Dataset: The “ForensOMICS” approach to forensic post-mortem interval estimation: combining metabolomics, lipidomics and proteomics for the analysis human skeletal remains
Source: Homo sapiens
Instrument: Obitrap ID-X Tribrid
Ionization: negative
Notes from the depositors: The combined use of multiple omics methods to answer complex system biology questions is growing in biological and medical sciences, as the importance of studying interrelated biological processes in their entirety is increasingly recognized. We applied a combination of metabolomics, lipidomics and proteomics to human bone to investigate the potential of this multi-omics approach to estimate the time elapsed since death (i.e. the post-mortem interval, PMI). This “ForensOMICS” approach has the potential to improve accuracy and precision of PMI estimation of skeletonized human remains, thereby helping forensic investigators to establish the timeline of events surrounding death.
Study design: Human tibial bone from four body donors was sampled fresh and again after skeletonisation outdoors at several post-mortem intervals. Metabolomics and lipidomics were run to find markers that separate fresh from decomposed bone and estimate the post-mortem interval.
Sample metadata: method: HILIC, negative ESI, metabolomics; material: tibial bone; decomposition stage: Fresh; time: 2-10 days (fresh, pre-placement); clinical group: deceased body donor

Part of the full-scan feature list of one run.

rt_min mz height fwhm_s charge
10.17 915.726 4.3e4 11 1
10.18 942.744 6.3e4 4 -
10.19 654.594 7.5e4 4 1
10.19 816.592 5.1e4 5 1
10.19 727.618 4.3e4 5 -
10.19 702.807 3.6e4 28 -
10.19 430.926 3.5e4 38 -
10.19 463.326 3.4e4 35 -
10.20 956.721 1.2e5 20 -
10.20 634.610 6.0e4 4 1
10.20 774.623 5.9e4 8 1
10.20 746.595 5.1e4 4 -
10.20 747.597 4.2e4 11 -
10.20 810.575 3.9e4 4 -
10.20 767.576 3.2e4 21 -
10.20 377.243 3.0e4 27 -
10.20 719.628 1.1e5 5 1
10.20 945.736 6.8e4 10 1
10.20 714.538 6.3e4 5 1
10.20 742.654 5.2e4 6 1
10.20 778.614 3.4e4 5 -
10.20 693.593 3.2e4 3 -
10.21 738.576 4.4e4 4 1
10.23 941.741 8.5e4 11 -
10.24 979.768 4.0e4 14 -
10.24 630.808 3.1e4 29 -
10.24 936.702 3.1e4 15 -
10.24 421.279 3.0e4 32 -
10.25 911.679 4.4e4 18 -
10.26 492.897 3.7e4 119 -
10.27 786.840 4.3e4 13 -
10.27 636.822 3.0e4 20 2
10.28 895.653 4.0e4 20 -
10.28 762.455 3.7e4 27 -
10.28 937.705 3.3e4 21 -
10.28 714.840 3.3e4 17 -
10.29 972.710 3.7e4 6 -
10.29 484.328 3.0e4 14 -
10.30 368.245 9.4e4 26 -
10.30 919.597 6.4e4 32 1
10.30 562.821 3.5e4 25 -
10.30 568.835 3.4e4 22 -
10.30 799.505 3.2e4 20 1
10.30 776.811 3.0e4 29 -
10.30 830.535 3.0e4 9 -
10.30 848.810 2.9e4 40 -
10.31 868.633 9.9e4 12 -
10.31 869.630 9.2e4 13 1
10.31 913.604 9.1e4 88 -
10.31 782.685 7.4e4 5 1
10.31 909.679 6.9e4 9 1
10.31 824.615 4.5e4 8 -
10.31 827.583 4.5e4 11 1
10.31 878.554 3.9e4 24 1
10.31 494.834 3.7e4 8 -
10.31 720.408 3.5e4 20 1
10.31 782.568 3.2e4 16 -
10.31 944.620 3.2e4 7 -
10.31 633.342 3.0e4 30 -
10.31 466.301 3.0e4 28 -
10.31 1037.817 2.9e4 6 -
10.32 867.631 1.1e5 27 -
10.32 666.595 4.9e4 4 -
10.32 432.863 3.5e4 24 -
10.32 642.835 3.0e4 15 -
10.33 772.657 5.3e4 3 1
10.33 898.695 4.5e4 9 1
10.33 693.615 3.0e4 5 -
10.36 897.692 5.7e4 10 -
10.39 672.605 4.9e4 4 1
10.39 752.675 3.7e4 5 -
10.39 1073.727 3.1e4 5 -
10.40 704.654 1.1e5 5 1
10.41 726.659 5.8e4 6 1
10.41 737.640 5.4e4 5 1
10.41 965.741 4.6e4 8 -
10.43 973.722 6.0e4 21 -
10.43 937.762 2.9e4 11 -
10.43 731.595 6.8e4 4 1
10.44 792.608 9.8e4 65 -
10.44 756.670 8.9e4 5 1
10.44 1044.699 4.9e4 21 -
10.44 777.590 4.9e4 9 -
10.44 1192.926 3.0e4 12 -
10.45 692.618 8.9e4 5 -
10.45 867.589 4.2e4 13 -
10.45 724.645 4.0e4 4 -
10.46 699.839 1.4e5 4 1
10.46 689.485 1.4e5 4 -
10.46 690.478 6.7e4 5 -
10.46 820.580 6.2e4 6 1
10.46 908.641 3.2e4 7 -
10.47 730.552 1.0e5 6 1
10.47 707.610 9.7e4 4 1
10.47 938.628 8.5e4 14 -
10.47 860.698 8.4e4 4 1
10.47 738.658 6.4e4 4 1
10.47 914.603 5.7e4 8 -
10.47 1045.702 5.1e4 8 1
10.47 793.609 4.7e4 7 -
10.47 812.617 4.3e4 4 -
10.47 802.658 3.9e4 5 -
10.47 717.565 3.4e4 15 -
10.47 1077.837 3.3e4 7 -
10.47 695.417 3.0e4 3 -
10.48 760.611 1.1e5 5 1
10.48 912.602 1.1e5 115 -
10.48 728.554 8.7e4 6 1
10.48 942.808 8.6e4 4 1
10.48 956.648 8.6e4 20 -
10.48 798.508 5.9e4 57 -
10.48 973.661 5.4e4 8 -
10.48 896.581 4.0e4 9 -
10.48 693.621 3.5e4 6 -
10.48 1086.747 3.4e4 11 1
10.48 758.463 3.1e4 32 -
10.48 940.628 2.9e4 20 -
10.49 823.540 6.0e4 77 -
10.49 778.594 4.6e4 9 1
10.49 746.596 4.0e4 5 -
10.49 1120.886 3.6e4 9 -
10.49 644.379 3.4e4 15 -
10.49 868.590 3.3e4 6 -
10.50 849.630 3.0e4 17 -
10.52 1021.824 3.6e4 15 1
10.53 692.654 9.9e4 4 1
10.57 917.742 8.4e4 8 1
10.58 967.756 7.7e4 14 -
10.58 666.638 5.0e4 5 1
10.58 424.909 3.8e4 109 -
10.60 993.772 3.6e4 13 1
10.62 947.752 6.2e4 10 1
10.62 766.690 5.3e4 6 1
10.63 406.269 1.1e5 52 -
10.64 777.639 3.1e4 10 -
10.66 791.605 1.3e5 116 -
10.66 713.639 9.4e4 5 1
10.66 570.842 5.0e4 86 -
10.66 764.638 4.9e4 5 1
10.66 947.706 3.1e4 11 1
10.67 740.675 1.0e5 5 1
10.68 730.645 3.8e4 5 1
10.69 770.685 5.6e4 5 1
10.69 931.715 4.0e4 21 1
10.69 760.656 3.0e4 5 -
10.70 926.727 4.7e4 12 1
10.70 803.589 3.3e4 40 -
10.70 941.739 3.1e4 30 -
10.71 692.654 7.4e4 6 -
10.71 738.659 4.5e4 5 1
10.71 883.598 4.1e4 98 -
10.71 1002.757 3.2e4 13 1
10.71 711.659 3.0e4 4 -
10.72 824.542 3.7e4 25 -
10.72 637.322 2.9e4 32 -
10.73 725.639 1.4e5 5 1
10.73 776.635 5.8e4 5 -
10.75 925.723 7.4e4 14 -
10.76 757.544 3.6e4 36 -
10.77 877.552 5.7e4 29 -
10.77 839.615 3.4e4 28 -
10.77 1001.752 3.2e4 8 -
10.78 936.754 1.2e5 13 -
10.78 968.759 4.4e4 29 -
10.82 1011.782 1.0e5 16 1
10.85 919.597 5.7e4 52 -
10.86 952.742 1.4e5 15 1
10.86 978.758 1.1e5 13 1
10.86 797.506 8.5e4 78 -
10.86 818.721 6.7e4 6 1
10.86 358.859 3.8e4 69 -
10.86 782.571 3.3e4 44 -
10.86 799.505 3.2e4 44 -
10.86 1077.835 3.2e4 10 -
10.86 401.923 3.0e4 56 -
10.90 756.545 9.1e4 43 -
10.90 879.555 3.0e4 22 -
10.90 583.882 2.9e4 26 -
10.91 710.664 5.0e4 5 1
10.91 515.895 3.5e4 40 -
10.91 762.455 3.1e4 17 -
10.93 784.701 1.0e5 5 1
10.93 754.690 4.9e4 6 1
10.93 844.736 9.6e4 6 1
10.93 774.672 6.6e4 5 1
10.93 937.750 4.5e4 25 -
10.93 834.707 3.6e4 7 -
10.94 832.563 1.4e5 62 -
10.94 670.625 8.7e4 5 1
10.94 697.644 3.5e4 6 1
10.94 941.593 3.3e4 14 -
10.97 706.669 6.8e4 6 1
10.97 790.651 4.5e4 5 1
10.98 739.655 1.4e5 4 1
10.98 902.574 2.9e4 30 -
11.01 731.596 7.6e4 5 1
11.01 848.809 3.2e4 52 -
11.02 395.264 2.9e4 54 -
11.03 945.771 3.3e4 10 1
11.04 780.823 5.0e4 80 -
